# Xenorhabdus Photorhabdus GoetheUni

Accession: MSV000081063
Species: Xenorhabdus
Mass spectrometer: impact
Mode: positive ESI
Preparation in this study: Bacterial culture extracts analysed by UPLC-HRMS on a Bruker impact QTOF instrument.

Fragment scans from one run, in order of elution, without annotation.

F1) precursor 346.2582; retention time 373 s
95.083 15
96.079 19
101.105 11
122.095 14
129.101 100
137.130 11
147.111 10
151.085 13
198.148 63
221.189 47
226.144 90
227.147 19
250.218 29
257.197 17
268.227 17
292.211 60
332.190 10
340.757 12
341.008 10
341.260 13
343.002 11
344.260 24

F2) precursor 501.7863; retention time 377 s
116.069 25
120.079 16
127.084 14
128.070 8
129.101 47
136.074 49
155.081 16
183.150 13
185.165 51
211.144 16
213.160 35
217.133 23
229.155 100
230.160 12
233.128 9
245.128 26
257.196 9
261.123 12
286.175 21
383.229 47
384.234 9
399.204 16

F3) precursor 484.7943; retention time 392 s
120.079 10
129.101 12
132.100 77
143.026 7
190.053 8
197.129 6
279.169 11
296.195 9
297.186 100
297.687 32
298.180 11
342.181 15
345.713 91
346.214 32
395.265 13
397.244 43
398.247 8
405.250 11
419.245 9
468.312 7
473.275 29
484.793 10

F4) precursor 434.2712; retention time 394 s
96.079 8
120.079 19
129.100 32
132.100 45
169.133 16
197.128 30
198.136 8
217.134 10
247.165 20
279.169 16
294.180 7
295.190 75
295.692 32
296.196 54
342.181 10
361.942 8
367.271 15
393.250 12
395.265 100
396.267 12
425.263 7
431.301 7

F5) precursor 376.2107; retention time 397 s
105.065 4
120.079 100
121.083 8
129.101 52
188.143 4
216.098 11
231.113 6
233.164 15
261.159 4
276.169 9
297.157 8
305.671 5
318.144 5
331.189 13
331.691 7
345.189 6
353.701 49
354.202 23
361.190 4
362.213 23
362.714 8
367.697 7

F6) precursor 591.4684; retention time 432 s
150.087 27
195.135 100
196.138 11
213.145 4
292.224 10
322.234 12

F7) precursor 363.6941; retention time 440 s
95.083 26
96.079 24
105.067 22
114.090 14
122.095 22
128.068 16
129.101 100
130.084 22
142.018 13
143.117 12
144.079 46
147.079 94
155.069 16
204.070 14
250.217 12
252.234 12
257.196 26
281.098 28
357.016 12
359.261 11
360.252 26
361.944 18

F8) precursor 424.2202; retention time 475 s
95.046 7
95.083 8
96.079 14
97.061 7
105.069 25
108.080 8
120.079 6
129.100 41
144.080 8
205.135 6
240.067 8
250.220 5
268.226 7
276.064 6
280.145 5
296.174 8
355.200 18
356.193 5
379.186 5
387.136 18
394.212 7
424.222 100

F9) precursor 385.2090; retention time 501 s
96.077 6
98.058 7
105.069 10
108.042 9
120.080 8
125.070 62
126.072 9
129.101 30
144.080 59
156.083 8
156.137 12
158.096 6
169.059 11
184.134 72
195.175 15
198.147 15
212.128 56
257.196 13
347.244 7
381.240 6
383.269 7
385.209 100

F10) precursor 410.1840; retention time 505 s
95.084 10
96.079 13
104.059 16
114.089 14
119.083 100
122.094 17
126.130 12
129.101 35
136.110 11
144.080 68
207.085 10
221.188 12
232.135 17
257.196 11
300.136 10
335.233 10
350.264 9
357.011 9
361.929 10
370.175 9
371.185 11
410.185 75

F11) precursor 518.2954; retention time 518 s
102.065 6
103.073 4
109.074 4
124.080 4
131.087 6
133.085 14
146.093 4
147.100 3
153.101 4
175.113 4
177.113 6
182.121 3
197.129 3
221.137 3
303.171 9
303.676 3
352.191 100
352.692 40
353.193 7
355.199 14
356.201 3
518.302 3

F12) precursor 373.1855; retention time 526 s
96.079 4
98.094 4
127.112 4
129.102 14
144.079 100
145.082 29
147.109 3
148.075 7
156.138 6
161.108 7
184.133 21
201.114 4
202.120 7
212.126 9
234.218 4
241.119 4
268.104 4
269.112 6
311.168 4
312.166 16
313.172 7
369.218 6

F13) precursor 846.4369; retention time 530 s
119.084 45
120.087 5
133.085 2
135.079 14
281.138 8
415.211 46
416.215 13
417.217 2
432.237 3
437.193 100
438.196 10

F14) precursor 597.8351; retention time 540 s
102.066 2
109.074 3
124.079 3
131.087 2
133.085 8
146.092 2
147.101 2
177.112 4
349.192 5
405.217 100
405.719 49
406.220 13
406.721 3
407.215 2
597.834 2

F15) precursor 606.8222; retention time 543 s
101.058 12
102.066 32
103.074 11
109.073 18
124.079 29
131.087 24
133.085 100
146.092 23
147.100 22
153.100 22
168.108 14
175.115 13
177.112 36
191.128 20
197.127 18
221.138 13
235.154 13
413.203 54
413.704 37
414.203 49
414.705 15
415.203 20

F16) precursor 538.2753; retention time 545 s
95.084 3
96.079 26
97.082 2
109.073 2
122.095 3
124.078 2
133.084 8
221.190 2
232.205 2
250.216 15
268.226 100
269.230 18
270.235 2
408.226 2

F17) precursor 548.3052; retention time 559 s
133.085 6
318.166 18
318.668 8
319.168 12
320.165 6
328.172 5
373.193 5
373.694 8
374.193 100
374.694 46
375.193 50
375.695 21
376.192 23
376.692 9
377.193 5
378.199 4
384.197 31
384.700 15
385.197 17
385.698 7
386.196 4
544.346 9

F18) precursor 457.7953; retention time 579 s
127.112 7
181.158 11
227.142 7
237.146 6
249.149 8
250.214 6
282.187 6
310.237 6
332.221 100
333.225 27
363.230 6
376.282 6
377.207 7
379.301 9
405.202 6
407.294 7
436.319 63
437.323 39
439.340 6
449.285 11
454.336 20
455.337 10

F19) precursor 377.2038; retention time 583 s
100.111 79
101.114 18
129.099 36
172.110 15
184.168 17
212.166 69
213.168 15
240.159 83
241.163 14
260.235 69
298.148 14
324.654 12
325.146 12
328.147 11
339.269 11
341.270 13
356.292 24
357.292 17
360.327 27
361.330 11
368.194 16
377.204 100

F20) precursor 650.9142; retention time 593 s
140.106 24
168.102 68
169.103 6
211.144 8
225.122 4
239.138 100
240.142 9
268.226 5
296.196 7
297.194 5
310.212 39
311.214 7
324.191 9
338.207 98
339.211 19
343.198 6
442.265 5
451.291 35
452.294 10
564.374 5
635.451 6
650.917 32

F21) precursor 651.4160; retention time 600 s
140.069 4
140.106 44
143.080 7
168.102 100
169.102 10
197.129 5
211.144 9
213.158 6
215.139 13
225.122 17
239.139 86
240.141 13
282.180 4
286.176 13
296.197 15
310.211 24
311.213 7
324.191 16
338.207 48
339.209 10
357.212 5
451.290 13

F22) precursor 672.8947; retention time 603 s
140.106 3
168.102 8
225.124 3
239.138 3
296.196 6
324.191 6
325.198 2
338.204 5
369.214 2
437.275 4
451.290 1
620.355 2
623.363 1
661.907 5
662.408 5
662.909 2
669.487 2
669.891 16
670.392 10
670.891 5
671.393 1
672.897 100

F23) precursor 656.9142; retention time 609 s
126.089 11
138.090 25
140.106 31
154.085 42
166.085 33
168.102 44
197.128 33
215.139 10
225.123 100
226.126 11
237.124 35
239.139 10
286.175 13
296.197 39
297.200 10
308.198 12
324.191 83
325.194 14
336.192 25
357.213 11
437.273 22
438.274 12

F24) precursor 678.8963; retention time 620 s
138.091 5
166.086 9
168.101 4
237.123 7
239.141 4
308.198 2
310.211 3
336.191 8
338.207 5
339.212 2
449.276 4
485.779 2
667.909 5
668.410 3
668.908 2
669.415 2
673.904 2
674.390 1
675.889 15
676.391 8
676.895 4
678.897 100

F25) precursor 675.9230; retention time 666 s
140.106 33
154.121 6
168.102 100
169.105 12
182.117 19
211.143 12
239.139 98
240.141 17
253.154 27
254.155 3
300.192 5
310.212 29
311.215 7
324.227 6
338.207 48
339.208 9
352.224 19
353.224 4
451.292 12
452.295 4
465.307 5
507.321 5

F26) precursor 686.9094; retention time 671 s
107.964 2
140.105 4
154.121 3
168.102 14
169.108 2
182.120 3
211.144 2
239.137 8
240.144 2
253.152 3
310.212 2
338.208 5
352.226 2
379.193 2
637.380 11
637.878 7
638.375 2
683.412 2
683.904 8
684.403 6
684.911 2
686.914 100

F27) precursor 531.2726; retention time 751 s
97.098 4
111.043 3
119.058 2
119.084 100
120.088 11
129.986 8
133.064 10
133.086 8
134.074 4
135.078 3
141.111 3
145.101 3
146.098 2
157.099 3
161.082 2
257.109 4
263.130 5
301.164 3
313.271 4
324.363 3
397.196 4
460.284 2

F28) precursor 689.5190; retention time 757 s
226.951 5
239.237 7
240.130 4
313.273 12
331.283 6
353.266 71
354.269 100
355.272 59
356.275 8
357.744 3
358.243 3
359.244 36
359.745 16
360.243 15
360.744 6
361.243 3
387.205 2
479.249 4
524.381 9
524.884 6
525.381 5
525.884 2

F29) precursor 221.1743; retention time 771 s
95.083 79
95.950 25
96.935 100
96.947 30
97.064 25
97.943 20
99.970 21
109.967 23
112.087 21
114.945 58
116.062 21
120.056 21
124.110 49
128.104 21
131.085 48
137.961 29
141.932 29
161.943 22
165.054 33
166.059 22
171.986 24
204.177 23

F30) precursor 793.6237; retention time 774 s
108.039 5
140.066 4
150.086 6
165.113 5
192.136 4
206.151 13
207.159 5
220.164 6
221.175 98
222.180 18
249.206 4
250.178 100
251.179 17
266.173 31
267.177 8
362.302 14
363.307 5
406.293 15
407.297 6
408.224 15
408.307 32
441.307 6

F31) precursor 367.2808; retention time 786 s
99.111 10
107.963 20
129.984 11
132.102 11
133.085 11
138.153 14
151.096 17
154.828 13
158.106 10
184.133 15
184.889 37
203.118 14
226.955 10
253.875 11
255.087 14
265.108 12
285.011 26
313.194 10
359.797 14
365.216 12
365.351 12
367.283 100

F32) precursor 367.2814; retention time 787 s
95.083 16
95.103 27
96.919 25
97.081 15
100.111 20
107.964 17
131.001 17
132.102 24
134.093 16
144.082 31
148.925 15
151.095 19
158.969 18
184.892 29
190.117 22
221.035 17
223.136 16
233.071 21
248.049 18
257.160 21
332.236 16
367.281 100

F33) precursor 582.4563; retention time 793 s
133.084 9
158.964 4
177.112 4
226.951 5
242.927 3
243.941 2
283.263 100
284.266 22
285.269 4
301.210 8
302.213 3
565.437 2
579.378 15
579.435 2
580.381 4
582.455 4

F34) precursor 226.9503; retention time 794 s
95.067 19
96.936 100
97.939 21
109.061 20
113.936 22
114.947 72
117.055 56
118.063 50
119.068 21
119.974 20
125.952 34
127.974 23
128.962 18
130.062 78
131.000 22
137.961 39
141.934 30
144.080 67
145.089 22
159.945 25
160.948 20
169.940 38

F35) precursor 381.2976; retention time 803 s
103.075 13
107.966 13
109.097 13
116.968 13
121.030 13
121.099 14
127.144 14
128.951 34
133.085 16
135.115 19
139.111 24
140.994 19
143.045 15
149.012 14
156.137 15
183.034 14
184.888 14
198.955 13
219.015 13
289.082 16
377.340 18
381.301 100

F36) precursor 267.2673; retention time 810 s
95.084 28
96.079 41
98.094 12
100.074 18
109.099 10
110.095 9
116.970 12
120.079 11
122.094 23
124.111 86
126.965 11
137.095 21
148.974 12
157.975 16
158.984 13
190.001 21
230.189 20
231.192 10
234.222 73
235.206 80
252.232 100
253.236 20

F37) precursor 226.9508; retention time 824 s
96.083 21
96.936 65
106.064 22
113.938 23
114.945 47
115.954 29
116.970 25
117.057 84
117.071 29
118.064 63
119.069 17
126.966 16
127.972 27
130.064 100
131.070 25
134.095 18
137.962 61
141.934 24
144.080 57
155.973 30
159.946 17
185.873 17

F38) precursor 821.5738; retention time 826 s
98.070 6
112.085 32
113.090 2
119.084 44
120.088 6
133.064 3
141.112 100
142.113 4
146.095 3
158.964 2
226.951 4
413.323 3
547.399 3
588.423 3
680.456 2
681.473 14
682.473 5
683.478 3
722.498 13
723.502 7
751.527 3

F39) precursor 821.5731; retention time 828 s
98.070 5
112.085 30
119.084 57
120.088 5
129.052 3
133.063 3
135.079 2
141.112 100
142.114 9
146.095 3
226.950 3
545.384 3
547.398 2
588.425 3
679.458 5
681.471 15
682.476 8
722.499 15
723.503 8
724.505 3

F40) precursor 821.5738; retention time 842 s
98.069 4
112.085 34
119.084 49
120.087 5
133.064 3
141.112 100
142.115 6
146.096 3
547.398 2
588.425 3
679.455 5
681.471 15
682.476 7
722.497 16
723.501 7

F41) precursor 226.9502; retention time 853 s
95.082 17
95.938 10
96.935 45
106.063 27
114.946 20
117.055 35
117.094 11
118.063 31
119.071 13
126.966 22
128.963 11
130.064 100
131.068 11
132.081 26
135.968 14
137.964 18
141.937 19
144.079 47
145.086 39
159.946 22
171.010 11
206.189 16

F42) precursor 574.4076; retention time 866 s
117.090 23
127.145 11
129.984 14
131.070 13
133.085 100
141.111 17
144.077 28
155.098 12
157.087 10
158.965 11
169.197 10
177.112 55
185.079 12
188.103 14
205.106 15
210.116 22
221.138 38
226.951 41
232.129 18
243.942 10
336.258 14
421.243 10

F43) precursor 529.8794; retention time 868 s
107.966 11
124.078 10
129.986 13
133.084 100
133.122 13
144.075 37
155.099 15
158.965 34
168.998 9
177.111 49
194.118 12
205.107 19
226.951 68
248.883 10
249.131 10
327.202 38
328.200 15
359.215 10
399.274 11
463.276 11
525.290 10
526.277 10

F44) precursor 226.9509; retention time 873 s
96.077 6
96.935 10
99.005 5
114.947 8
117.055 48
118.063 44
118.967 13
119.067 7
120.077 10
130.063 100
131.072 23
143.072 14
144.080 27
145.088 7
146.090 5
152.947 6
158.962 7
159.947 9
160.116 7
180.170 5
208.207 8
210.142 5

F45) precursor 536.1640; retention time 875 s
129.986 17
147.064 42
149.044 32
167.056 8
221.084 15
223.064 15
226.951 11
265.962 9
281.051 100
282.052 32
283.049 14
299.061 77
300.062 23
301.058 13
326.965 14
341.015 9
344.976 7
415.037 28
416.036 11
417.038 10
503.108 16
504.108 8

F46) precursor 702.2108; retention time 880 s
119.084 25
149.045 11
158.964 16
207.033 11
223.063 63
224.064 13
226.951 75
267.001 13
281.051 37
297.081 18
299.061 20
341.016 28
355.070 100
356.071 27
357.068 18
359.029 17
362.927 24
371.101 61
429.089 26
430.089 14
430.911 17
445.119 21

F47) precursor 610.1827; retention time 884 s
147.064 14
149.043 17
221.084 30
222.084 7
239.094 17
266.999 12
267.998 4
281.051 22
282.050 5
285.009 13
299.061 14
300.064 3
326.964 4
355.070 100
356.070 26
357.067 20
358.068 5
400.984 11
415.036 7
418.995 4
489.054 4
610.182 6

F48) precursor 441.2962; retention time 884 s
129.986 8
133.085 17
135.001 2
156.174 2
175.112 2
177.117 2
205.110 2
216.895 2
226.181 2
239.147 5
308.087 2
315.157 10
333.167 2
370.221 3
371.173 3
399.235 2
437.323 2
437.358 10
438.362 6
438.462 3
439.342 3
441.297 100

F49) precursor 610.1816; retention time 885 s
147.064 18
149.044 14
167.056 4
221.084 33
222.084 6
223.083 4
239.094 14
266.999 14
267.999 4
281.052 21
282.051 5
283.050 4
285.009 13
286.010 4
299.061 17
300.062 4
355.070 100
356.071 33
357.068 21
400.985 11
415.036 11
610.185 9

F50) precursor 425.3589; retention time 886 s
97.097 2
103.074 1
104.992 1
109.098 1
133.085 3
141.113 1
151.095 3
158.964 3
164.917 1
173.133 1
184.886 2
216.923 2
218.920 2
226.948 1
239.150 4
240.160 1
251.220 1
294.179 1
311.293 1
355.196 4
422.299 2
425.359 100

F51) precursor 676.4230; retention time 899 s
111.042 2
119.084 20
120.088 7
135.079 3
226.951 5
239.237 3
240.240 4
265.962 3
385.293 2
386.297 4
387.301 3
439.202 5
495.266 22
496.267 4
521.375 2
551.327 17
552.332 3
607.390 20
608.393 4
663.453 21
664.455 5
676.425 100

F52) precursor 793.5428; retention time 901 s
98.069 4
111.042 3
112.085 27
119.084 22
120.087 2
133.064 7
141.112 100
142.115 7
226.951 4
239.236 5
385.294 5
426.323 3
517.351 7
519.365 3
560.396 7
651.425 10
652.427 4
653.434 2
665.439 3
694.467 22
695.470 10
735.497 3

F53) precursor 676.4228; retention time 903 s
119.084 3
226.951 3
265.961 3
383.139 5
439.203 25
440.206 3
495.265 99
496.269 14
551.328 78
552.331 13
607.390 83
608.393 16
663.453 100
664.456 20
676.426 6

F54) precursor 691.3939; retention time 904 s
158.963 4
216.920 3
226.952 15
265.964 5
309.280 2
313.272 3
341.304 5
495.266 5
496.272 3
551.327 7
607.390 9
608.392 3
619.527 7
620.529 3
621.530 3
663.453 7
664.459 3
686.437 25
687.441 100
688.445 21
689.450 4
691.397 11
